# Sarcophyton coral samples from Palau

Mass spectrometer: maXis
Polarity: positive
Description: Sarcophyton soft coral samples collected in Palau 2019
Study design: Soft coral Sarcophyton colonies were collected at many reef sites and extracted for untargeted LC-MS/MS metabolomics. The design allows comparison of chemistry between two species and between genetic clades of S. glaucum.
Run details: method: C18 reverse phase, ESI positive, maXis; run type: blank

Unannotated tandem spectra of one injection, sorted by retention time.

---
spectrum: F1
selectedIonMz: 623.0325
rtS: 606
masses: [245.9190, 262.2404, 289.9297, 290.9152, 329.9493, 331.9446, 333.9440, 351.9538, 353.9486, 393.9647, 413.9719, 415.9667, 455.9853, 457.9779, 475.9909, 477.9871, 540.0056, 541.0030, 558.0147, 623.0309]
heights: [42, 39, 63, 38, 38, 112, 42, 84, 50, 174, 117, 108, 125, 40, 163, 284, 776, 56, 232, 1000]

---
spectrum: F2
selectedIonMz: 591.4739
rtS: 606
masses: [95.0508, 107.0532, 119.0563, 121.0745, 123.0131, 133.0745, 135.0888, 149.0713, 159.0921, 163.0919, 179.0485, 181.0610, 183.0426, 185.1131, 197.0582, 227.1626, 251.0717, 251.1057, 307.1923, 308.1965, 309.1209, 310.2972, 321.1647, 341.1915, 347.2519, 379.1682, 588.2313, 588.4735, 588.5499, 589.2932, 589.3398, 589.3837, 589.4360, 589.4938, 589.5508, 591.4731]
heights: [13, 11, 20, 25, 17, 18, 14, 12, 22, 16, 17, 12, 12, 25, 12, 14, 12, 13, 57, 23, 11, 38, 12, 12, 11, 13, 13, 12, 126, 14, 16, 21, 56, 34, 35, 1000]

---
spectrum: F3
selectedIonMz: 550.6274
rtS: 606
masses: [123.0142, 127.0835, 207.0707, 209.0601, 211.0724, 235.0718, 239.1037, 249.0941, 251.0713, 263.1047, 265.0868, 267.1158, 283.1059, 293.1624, 295.1396, 296.3187, 297.3248, 298.3363, 299.3427, 300.3140, 305.1239, 351.1317, 361.2210, 367.1743, 403.3103, 421.2130, 449.2495, 477.3465, 534.5966, 547.3129, 547.3952, 547.4839, 548.3402, 548.4371, 548.6051, 550.6279]
heights: [15, 8, 7, 9, 7, 7, 8, 8, 9, 7, 9, 7, 7, 11, 9, 36, 13, 28, 16, 8, 7, 10, 7, 9, 9, 7, 7, 7, 9, 7, 11, 7, 8, 15, 12, 1000]

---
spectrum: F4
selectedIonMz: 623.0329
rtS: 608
masses: [262.2385, 287.9346, 289.9302, 331.9448, 351.9533, 393.9640, 413.9688, 415.9670, 455.9828, 457.9787, 475.9891, 477.9845, 540.0043, 541.0073, 542.0085, 558.0146, 621.4139, 623.0322]
heights: [50, 38, 41, 75, 68, 148, 118, 70, 148, 41, 165, 318, 850, 85, 41, 248, 50, 1000]

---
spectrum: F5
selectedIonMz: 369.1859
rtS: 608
masses: [121.0349, 123.0136, 133.0736, 165.0274, 177.0646, 179.0790, 181.0618, 183.0429, 184.8696, 189.1106, 193.0647, 195.0806, 197.0569, 209.0611, 237.0938, 281.1235, 283.2545, 295.0968, 309.1523, 325.3229, 367.1688, 367.1933, 369.1902]
heights: [102, 170, 152, 100, 102, 166, 345, 326, 124, 119, 190, 248, 146, 129, 303, 89, 101, 100, 154, 97, 216, 252, 1000]

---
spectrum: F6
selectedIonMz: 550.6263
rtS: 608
masses: [123.0126, 181.0638, 193.0687, 197.0627, 209.0619, 219.0846, 221.0603, 235.0762, 235.1203, 237.0908, 239.2286, 251.0762, 251.1109, 261.1324, 277.1329, 279.1018, 295.0980, 296.3186, 297.3357, 298.3381, 299.3425, 321.1189, 323.1366, 335.2112, 347.1309, 351.1817, 363.1650, 437.1882, 463.2660, 489.3108, 535.5898, 547.3792, 547.4352, 548.3311, 548.4361, 550.6274]
heights: [9, 13, 18, 8, 10, 9, 9, 9, 9, 8, 9, 12, 12, 11, 12, 9, 9, 59, 9, 26, 13, 8, 12, 9, 8, 12, 8, 9, 8, 9, 8, 19, 11, 11, 9, 1000]

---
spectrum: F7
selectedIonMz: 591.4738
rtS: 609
masses: [107.0571, 119.0585, 121.0730, 123.0133, 131.0585, 145.0765, 149.0699, 159.0934, 179.0455, 192.0917, 195.0797, 197.1137, 205.0667, 213.1413, 221.0622, 249.1339, 255.1047, 305.1294, 307.1928, 308.1955, 310.2999, 323.1378, 347.2485, 349.1854, 349.2661, 421.2155, 588.4005, 588.4691, 588.5507, 589.2610, 589.3227, 589.3812, 589.4436, 589.4796, 589.5214, 591.4742]
heights: [20, 19, 12, 23, 15, 17, 17, 24, 19, 17, 14, 14, 14, 12, 12, 12, 12, 12, 44, 22, 37, 15, 14, 13, 12, 15, 16, 25, 135, 12, 15, 30, 37, 52, 53, 1000]

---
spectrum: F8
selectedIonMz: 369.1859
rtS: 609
masses: [69.0324, 123.0132, 137.0373, 138.0406, 141.0652, 147.0964, 149.0327, 149.0706, 165.0269, 165.0704, 167.9689, 177.0701, 179.0809, 181.0636, 183.0405, 195.0395, 197.0606, 211.0772, 237.0912, 238.1021, 309.1223, 309.1513, 309.1866, 367.1290, 367.1625, 367.2010]
heights: [203, 1000, 259, 209, 194, 238, 238, 253, 506, 229, 209, 206, 456, 603, 215, 203, 259, 200, 776, 215, 223, 203, 229, 253, 268, 388]

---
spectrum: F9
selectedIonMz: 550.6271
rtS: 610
masses: [98.0341, 121.0360, 123.0135, 137.0309, 149.1079, 179.0398, 179.0844, 197.0611, 209.0591, 223.0823, 235.1192, 237.0922, 263.0797, 265.0900, 265.1217, 279.1105, 295.1340, 296.2774, 296.3195, 297.3252, 298.3351, 305.1618, 321.1496, 323.1393, 349.2245, 377.2213, 379.1974, 380.1739, 463.2672, 475.2242, 489.3305, 491.3022, 547.3436, 547.3938, 548.3872, 550.6270]
heights: [7, 9, 9, 16, 7, 7, 8, 10, 11, 6, 7, 12, 7, 16, 8, 7, 7, 8, 56, 15, 43, 11, 8, 7, 7, 6, 8, 7, 7, 8, 7, 7, 7, 11, 7, 1000]

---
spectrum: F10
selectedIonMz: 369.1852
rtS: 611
masses: [118.0508, 121.0357, 123.0113, 123.0537, 124.9933, 137.0703, 155.0791, 164.0172, 179.0468, 179.0829, 181.0632, 183.0406, 193.0647, 195.0758, 197.0611, 209.0597, 223.0796, 237.0936, 251.0710, 255.1154, 293.1257, 295.1380, 309.1524, 335.1454, 356.7463, 367.1631, 367.2082]
heights: [328, 411, 855, 430, 406, 493, 459, 386, 894, 729, 420, 637, 386, 391, 449, 473, 575, 777, 401, 406, 454, 483, 425, 367, 386, 1000, 695]

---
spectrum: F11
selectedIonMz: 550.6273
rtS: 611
masses: [97.0314, 123.0169, 163.0535, 181.0603, 205.0612, 209.0596, 220.1251, 221.0977, 235.1149, 247.0791, 249.1642, 251.0685, 263.1101, 267.1049, 268.2876, 277.1291, 277.1632, 279.1057, 281.1224, 284.2811, 295.1043, 296.3221, 298.3326, 299.3314, 319.1789, 375.1716, 489.2761, 493.2431, 534.5889, 535.6017, 536.4969, 547.3499, 547.3917, 548.3588, 548.6115, 550.6273]
heights: [7, 21, 8, 8, 8, 10, 8, 10, 11, 8, 8, 10, 10, 10, 9, 10, 8, 10, 8, 8, 10, 42, 25, 9, 8, 10, 12, 9, 9, 7, 11, 9, 10, 14, 8, 1000]

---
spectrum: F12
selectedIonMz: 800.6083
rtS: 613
masses: [86.0631, 104.0766, 105.0790, 123.0136, 132.0757, 178.0863, 184.0528, 185.0559, 205.0652, 223.0785, 237.0584, 325.1488, 389.2628, 395.2440, 401.2944, 437.1909, 472.3668, 545.3668, 661.5081, 741.5872, 797.6235, 798.6440, 800.6064]
heights: [7, 142, 10, 9, 59, 14, 175, 17, 9, 9, 8, 7, 7, 9, 30, 8, 14, 8, 8, 9, 52, 51, 1000]

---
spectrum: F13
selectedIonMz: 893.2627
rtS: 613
masses: [73.0117, 149.0205, 167.0321, 221.0690, 223.0458, 225.0267, 239.0787, 266.9861, 281.0395, 284.9974, 297.0712, 298.0692, 299.0486, 300.0523, 301.0521, 341.0087, 355.0612, 356.0624, 357.0588, 359.0203, 360.0209, 361.0202, 371.0934, 372.0969, 373.0737, 387.2079, 415.0324, 429.0836, 430.0839, 431.0818, 445.1120, 503.1130, 891.6979]
heights: [55, 75, 122, 87, 177, 96, 122, 48, 86, 154, 45, 43, 286, 105, 54, 123, 1000, 346, 193, 286, 164, 59, 204, 107, 45, 77, 69, 175, 101, 76, 111, 43, 82]

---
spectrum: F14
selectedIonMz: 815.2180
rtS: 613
masses: [73.0098, 147.0420, 167.0315, 181.0246, 181.0620, 184.0544, 221.0676, 225.0220, 237.0923, 239.0775, 266.9825, 267.1037, 281.0378, 284.9915, 299.0522, 300.0486, 307.1386, 323.1919, 355.0600, 356.0658, 357.0569, 359.0197, 360.0257, 373.0744, 387.2377, 405.2581, 415.0298, 415.3170, 416.0316, 418.9934, 759.5262, 795.6257, 811.6389, 811.6813, 812.6423, 813.6425]
heights: [64, 83, 109, 65, 109, 162, 107, 105, 62, 280, 111, 85, 111, 95, 349, 154, 61, 62, 559, 206, 216, 137, 130, 66, 91, 118, 197, 65, 82, 71, 114, 70, 140, 150, 274, 1000]

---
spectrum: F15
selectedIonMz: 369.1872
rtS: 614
masses: [81.0338, 123.0168, 123.0904, 124.0163, 136.0504, 139.0487, 147.0886, 166.0356, 175.0904, 179.0454, 179.0814, 181.0628, 183.0438, 191.0495, 195.0444, 195.0786, 197.0976, 205.0729, 209.0589, 213.0879, 221.0987, 235.1107, 237.0946, 249.0995, 269.0800, 281.1282, 283.2504, 284.9970, 293.1217, 293.1544, 323.1180, 337.1218, 367.1688, 367.2032]
heights: [240, 213, 228, 216, 213, 219, 268, 228, 225, 231, 334, 301, 353, 228, 234, 468, 316, 213, 277, 225, 255, 213, 1000, 225, 222, 261, 374, 231, 270, 249, 204, 219, 316, 832]

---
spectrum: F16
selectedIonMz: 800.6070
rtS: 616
masses: [104.0766, 105.0797, 132.0763, 133.0781, 135.0899, 178.0862, 184.0520, 185.0555, 193.0636, 233.1703, 237.0540, 395.2473, 401.2951, 472.3589, 490.3687, 544.3588, 551.5003, 661.5248, 675.5540, 758.5662, 779.6365, 797.6426, 798.5831, 798.6439, 800.6072]
heights: [180, 10, 112, 8, 11, 11, 207, 19, 14, 12, 13, 14, 32, 20, 10, 12, 19, 10, 9, 8, 10, 68, 19, 68, 1000]

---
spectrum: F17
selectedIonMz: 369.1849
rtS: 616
masses: [95.0158, 101.0339, 111.0526, 123.0162, 137.0314, 147.0930, 149.1048, 163.0452, 163.0895, 165.0674, 179.0462, 179.0851, 181.0632, 183.0428, 188.0229, 193.0631, 197.0553, 197.0905, 209.0619, 211.0758, 221.0591, 223.0741, 237.0929, 253.0886, 265.1322, 266.9847, 309.1215, 309.1555, 309.2025, 310.1293, 311.1675, 338.1576, 367.1216, 367.1617, 367.2008]
heights: [179, 164, 256, 361, 201, 266, 172, 204, 187, 177, 368, 241, 587, 361, 204, 336, 241, 177, 338, 261, 164, 594, 1000, 184, 206, 216, 211, 191, 221, 194, 284, 179, 214, 896, 662]

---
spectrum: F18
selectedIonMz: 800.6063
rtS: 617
masses: [86.0632, 104.0762, 105.0781, 124.9718, 132.0748, 135.0921, 177.0658, 178.0868, 181.0616, 184.0528, 185.0567, 238.1334, 305.1610, 335.1777, 355.1765, 389.2148, 389.2601, 401.2966, 402.3028, 415.2834, 472.3634, 487.4060, 544.3582, 725.6034, 741.5781, 741.6390, 743.5751, 797.6404, 798.6433, 800.6077]
heights: [20, 205, 11, 9, 84, 13, 9, 27, 10, 161, 19, 13, 9, 10, 15, 11, 14, 26, 9, 9, 19, 9, 13, 9, 10, 10, 15, 101, 64, 1000]

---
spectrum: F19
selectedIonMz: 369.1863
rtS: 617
masses: [95.0541, 123.0123, 137.0330, 143.0610, 163.0501, 165.0292, 179.0435, 179.0863, 181.0648, 197.0576, 209.0656, 221.1012, 235.1135, 237.0943, 255.1075, 293.1244, 295.1429, 307.1027, 309.1216, 309.1992, 311.1367, 313.1320, 367.1645, 367.1985]
heights: [150, 363, 140, 149, 123, 263, 145, 275, 409, 183, 219, 176, 121, 1000, 294, 136, 323, 121, 202, 143, 225, 121, 660, 373]

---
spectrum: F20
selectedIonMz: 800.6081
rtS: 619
masses: [104.0765, 105.0808, 123.0141, 132.0765, 178.0877, 184.0523, 185.0523, 205.1774, 209.0634, 235.1158, 237.0967, 395.2496, 401.2977, 472.3557, 499.3357, 551.5034, 631.5562, 687.5325, 741.5759, 797.4178, 797.4972, 797.6359, 798.5297, 798.6445, 800.6072]
heights: [215, 12, 9, 71, 18, 158, 13, 9, 18, 9, 9, 20, 22, 14, 11, 9, 9, 10, 9, 15, 12, 73, 14, 60, 1000]

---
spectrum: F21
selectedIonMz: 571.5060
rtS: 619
masses: [121.0330, 123.0133, 137.0295, 161.1127, 179.0482, 179.1212, 195.0780, 197.0555, 209.0602, 219.0839, 222.1038, 233.0595, 235.1104, 237.0930, 249.0970, 253.0874, 253.1184, 255.1060, 263.1116, 281.1228, 284.2860, 311.1353, 311.2786, 323.1353, 325.1544, 349.2608, 353.1858, 363.1688, 381.1441, 568.4446, 568.5803, 569.2561, 569.3183, 569.4875, 569.5580, 571.5054]
heights: [16, 80, 24, 24, 15, 49, 27, 16, 37, 17, 18, 21, 30, 16, 19, 15, 19, 20, 16, 18, 40, 23, 26, 20, 19, 21, 16, 20, 15, 25, 31, 24, 46, 164, 21, 1000]

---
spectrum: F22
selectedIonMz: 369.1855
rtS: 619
masses: [109.0734, 123.0133, 139.0493, 145.0780, 147.0543, 149.1086, 164.0596, 177.0627, 179.0493, 181.0651, 183.0419, 193.0619, 193.1012, 197.0569, 219.0830, 221.0637, 223.0784, 225.1032, 237.0917, 239.0698, 253.0897, 265.1209, 295.1350, 307.1390, 311.1363, 332.1725, 367.1622, 367.1919, 367.2280, 369.1909]
heights: [175, 344, 168, 102, 87, 98, 95, 110, 203, 342, 217, 163, 87, 115, 97, 175, 426, 119, 259, 132, 107, 125, 158, 111, 136, 107, 277, 205, 142, 1000]

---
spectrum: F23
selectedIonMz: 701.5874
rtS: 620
masses: [83.0506, 95.0552, 97.0700, 121.0731, 135.0897, 147.0915, 149.1064, 161.1107, 163.1237, 175.1296, 201.1413, 203.1615, 215.1610, 223.0794, 237.0974, 255.1962, 273.1348, 291.1850, 293.1965, 297.2451, 311.1339, 311.2619, 319.1774, 359.2870, 371.2477, 409.3796, 410.3784, 683.5228, 684.5259, 685.5219, 698.4693, 698.5673, 698.6090, 699.3785, 699.4113, 699.5822]
heights: [380, 180, 774, 211, 305, 554, 336, 545, 177, 202, 191, 475, 300, 165, 188, 781, 217, 331, 216, 176, 175, 863, 504, 176, 449, 610, 314, 1000, 321, 217, 182, 326, 335, 167, 191, 770]

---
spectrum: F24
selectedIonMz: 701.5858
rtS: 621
masses: [95.0535, 97.0707, 109.0701, 123.0154, 135.0908, 147.0927, 159.0934, 161.1091, 163.1242, 173.1104, 175.1283, 189.1427, 193.0644, 201.1423, 203.1620, 215.1619, 227.1611, 241.1776, 255.1977, 291.1819, 295.1426, 311.2630, 319.1765, 355.0637, 359.2903, 371.2502, 409.3743, 410.3850, 643.5649, 683.5223, 684.5220, 698.5054, 698.6120, 699.3910, 699.5237, 699.5845]
heights: [136, 411, 139, 226, 258, 296, 141, 285, 189, 138, 330, 137, 143, 168, 323, 224, 139, 159, 432, 421, 125, 349, 479, 203, 118, 221, 541, 162, 123, 1000, 325, 246, 140, 137, 321, 494]

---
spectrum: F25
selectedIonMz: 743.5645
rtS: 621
masses: [184.0530, 185.0555, 315.1833, 316.1883, 333.1927, 334.1948, 335.1747, 336.1772, 383.3604, 723.5803, 740.5641, 741.5002, 741.5830, 742.0066, 743.5638]
heights: [709, 33, 172, 52, 187, 63, 595, 139, 36, 51, 58, 67, 729, 43, 1000]

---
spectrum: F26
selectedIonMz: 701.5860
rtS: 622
masses: [83.0502, 95.0548, 97.0693, 111.0857, 121.0733, 135.0912, 147.0931, 149.1103, 159.0938, 161.1085, 175.1285, 187.1290, 201.1448, 203.1606, 213.1447, 215.1607, 229.1774, 255.1944, 256.2000, 291.1844, 293.2059, 295.1426, 311.2617, 312.2554, 319.1769, 355.1718, 359.2870, 409.3743, 410.3807, 641.5482, 683.5188, 684.5320, 698.5903, 699.4174, 699.5386, 699.5908]
heights: [365, 230, 801, 307, 461, 388, 446, 389, 523, 568, 289, 240, 306, 579, 290, 380, 236, 937, 246, 382, 227, 328, 968, 213, 540, 243, 217, 479, 239, 270, 888, 508, 634, 316, 954, 1000]

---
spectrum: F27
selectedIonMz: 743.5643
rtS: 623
masses: [184.0527, 315.1821, 316.1845, 331.1852, 333.1935, 335.1743, 336.1756, 359.2096, 723.5735, 740.5594, 741.5813, 742.0107, 743.5620]
heights: [699, 246, 35, 43, 258, 709, 137, 38, 39, 47, 772, 31, 1000]

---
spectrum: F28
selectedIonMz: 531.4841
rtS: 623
masses: [94.9802, 115.9356, 123.0533, 133.0406, 137.0285, 193.0640, 197.0595, 203.0867, 204.0452, 209.0609, 221.1059, 223.0770, 237.0912, 251.1149, 261.0927, 261.1335, 267.1022, 277.1197, 307.1740, 341.1450, 457.2368, 473.2546, 473.3916, 475.3366, 475.4097, 513.3675, 528.4789, 529.2094, 529.2766, 529.3776, 529.4071, 529.4574, 531.4829]
heights: [23, 27, 60, 24, 28, 53, 46, 29, 38, 31, 26, 30, 40, 27, 25, 29, 24, 31, 25, 24, 22, 26, 27, 25, 23, 42, 24, 22, 27, 91, 103, 106, 1000]

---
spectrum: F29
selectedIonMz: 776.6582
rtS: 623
masses: [97.0696, 147.0924, 159.0940, 161.1100, 163.9855, 175.1274, 184.0519, 187.1288, 193.0627, 203.1594, 221.0679, 221.0990, 223.0500, 249.0948, 277.1654, 279.1095, 299.0515, 305.2050, 306.2007, 311.2625, 347.1704, 347.2473, 348.1677, 355.0625, 359.0235, 365.1873, 371.2540, 409.3819, 517.3901, 657.4830, 687.4850, 755.5661, 773.5733, 773.6196, 774.5912, 776.6555]
heights: [107, 84, 50, 117, 51, 51, 124, 58, 52, 66, 52, 52, 74, 65, 75, 90, 119, 64, 62, 128, 57, 51, 51, 163, 92, 152, 57, 119, 58, 51, 52, 95, 491, 418, 309, 1000]

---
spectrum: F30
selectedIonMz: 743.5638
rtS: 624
masses: [184.0527, 185.0573, 315.1843, 333.1940, 334.1982, 335.1731, 336.1770, 740.5806, 741.5829, 743.5637]
heights: [775, 43, 250, 312, 61, 813, 127, 65, 886, 1000]

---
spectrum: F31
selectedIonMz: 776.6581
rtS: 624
masses: [83.0510, 159.0944, 165.0661, 179.1241, 184.0546, 203.1546, 210.1656, 223.0760, 237.0950, 255.1937, 277.1658, 279.1057, 305.2025, 347.1743, 347.2438, 349.1870, 355.0623, 356.0730, 365.1889, 371.0928, 381.3387, 383.3637, 409.3748, 411.2455, 517.2576, 605.4630, 653.5447, 657.4999, 687.4935, 713.5855, 714.6486, 755.5630, 773.6177, 774.5046, 774.6088, 776.6594]
heights: [114, 70, 69, 71, 173, 51, 61, 54, 87, 106, 70, 61, 101, 96, 55, 59, 132, 60, 84, 59, 81, 57, 123, 52, 55, 66, 81, 61, 92, 67, 53, 64, 493, 97, 412, 1000]

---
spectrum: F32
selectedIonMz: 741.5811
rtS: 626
masses: [123.0131, 161.1078, 184.0531, 315.1815, 316.1846, 331.1786, 333.1927, 334.1956, 335.1739, 336.1768, 349.1877, 359.2134, 363.2121, 421.2249, 603.5249, 641.5408, 683.5978, 723.5712, 724.5779, 738.5850, 738.6340, 739.3829, 739.5661, 741.5809]
heights: [23, 14, 318, 261, 48, 74, 200, 59, 355, 43, 33, 26, 18, 16, 16, 19, 23, 29, 14, 31, 24, 19, 126, 1000]

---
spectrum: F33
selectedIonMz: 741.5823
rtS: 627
masses: [137.0673, 149.1077, 181.0641, 184.0528, 221.1019, 315.1824, 316.1808, 331.1776, 333.1926, 334.1948, 335.1720, 336.1809, 337.1472, 339.1732, 349.1864, 359.2121, 683.5927, 685.6092, 723.5627, 724.5757, 725.6101, 738.4940, 738.6367, 739.3439, 739.4036, 739.4664, 739.5713, 741.5823]
heights: [20, 19, 25, 462, 20, 377, 68, 80, 339, 84, 262, 62, 20, 19, 22, 56, 24, 32, 38, 27, 25, 21, 45, 36, 25, 38, 157, 1000]

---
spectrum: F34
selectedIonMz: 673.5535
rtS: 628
masses: [95.0548, 109.0713, 121.0725, 123.0903, 135.0930, 147.0934, 149.1091, 159.0934, 161.1098, 163.1260, 175.1258, 197.0624, 201.1448, 243.1941, 255.1038, 255.1960, 257.2166, 283.2305, 293.2002, 294.1945, 297.2461, 311.2607, 331.2547, 375.2414, 381.3446, 382.3510, 383.3607, 573.5173, 613.5511, 614.5598, 670.3491, 670.5423, 670.5847, 671.3567, 671.5294, 671.6021]
heights: [168, 253, 181, 197, 162, 436, 449, 194, 617, 210, 180, 226, 169, 147, 144, 233, 170, 140, 144, 134, 133, 176, 144, 191, 873, 186, 353, 164, 530, 172, 196, 266, 291, 261, 397, 1000]

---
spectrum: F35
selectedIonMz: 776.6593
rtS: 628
masses: [83.0514, 123.0888, 149.1097, 161.1114, 184.0534, 191.0860, 195.0827, 197.0607, 198.1325, 223.0767, 249.0973, 256.1968, 267.1079, 275.1500, 279.1086, 311.2630, 335.1797, 355.0684, 359.0181, 365.1840, 373.1871, 405.2615, 409.3807, 423.2261, 605.4523, 653.5477, 654.5577, 687.5042, 688.5032, 755.5677, 758.6511, 772.6210, 773.6083, 774.3995, 774.5813, 776.6566]
heights: [53, 65, 56, 70, 124, 77, 47, 56, 51, 74, 121, 56, 74, 45, 50, 105, 47, 53, 56, 126, 54, 59, 63, 47, 69, 102, 57, 101, 64, 64, 78, 52, 442, 47, 455, 1000]

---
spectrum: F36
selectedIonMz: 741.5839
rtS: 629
masses: [86.0623, 123.0116, 135.0905, 163.1252, 181.0629, 184.0527, 185.0553, 221.0950, 235.1146, 237.0938, 295.1367, 311.1396, 315.1827, 316.1850, 317.1891, 323.1389, 331.1779, 331.2520, 333.1954, 334.1974, 335.1742, 336.1780, 359.2072, 614.5492, 683.5618, 683.6164, 723.5603, 724.5806, 738.4845, 738.5737, 739.0552, 739.3920, 739.4960, 739.5667, 739.6432, 741.5814]
heights: [12, 18, 13, 14, 14, 237, 12, 14, 17, 29, 12, 14, 271, 58, 12, 13, 51, 11, 201, 43, 52, 12, 30, 21, 12, 13, 36, 23, 16, 42, 12, 18, 15, 162, 40, 1000]

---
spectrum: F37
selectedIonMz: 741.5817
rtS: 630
masses: [184.0518, 207.0451, 211.0750, 315.1830, 316.1830, 331.1790, 332.1843, 333.1951, 334.1980, 335.1740, 357.1978, 375.2397, 482.3306, 695.6343, 723.5695, 724.5762, 738.5128, 738.5721, 738.6364, 739.3557, 739.5695, 739.6942, 741.5836]
heights: [223, 19, 16, 386, 101, 92, 24, 312, 84, 51, 18, 21, 31, 19, 58, 30, 30, 72, 30, 17, 131, 17, 1000]

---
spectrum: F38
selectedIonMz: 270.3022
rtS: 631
masses: [83.0515, 102.0985, 173.1113, 184.1852, 186.2014, 187.2041, 190.9861, 226.2383, 254.2347, 256.2507, 268.1420, 270.3018]
heights: [41, 39, 24, 46, 404, 48, 21, 98, 24, 23, 29, 1000]

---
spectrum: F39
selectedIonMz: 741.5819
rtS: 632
masses: [97.0700, 184.0529, 237.0953, 315.1827, 316.1868, 331.1779, 332.1842, 333.1927, 334.2004, 335.1778, 357.1941, 358.3030, 359.2132, 482.3241, 614.5500, 723.5679, 724.5794, 725.5681, 725.6093, 738.5763, 739.3865, 739.5684, 741.5807]
heights: [19, 250, 17, 385, 68, 70, 26, 217, 74, 35, 16, 22, 20, 23, 27, 47, 25, 17, 24, 69, 16, 143, 1000]

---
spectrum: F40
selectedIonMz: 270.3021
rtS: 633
masses: [111.0895, 123.0166, 184.1868, 186.2012, 187.2053, 204.0445, 226.2343, 227.2418, 254.2393, 270.3026]
heights: [24, 21, 23, 245, 23, 18, 93, 34, 17, 1000]
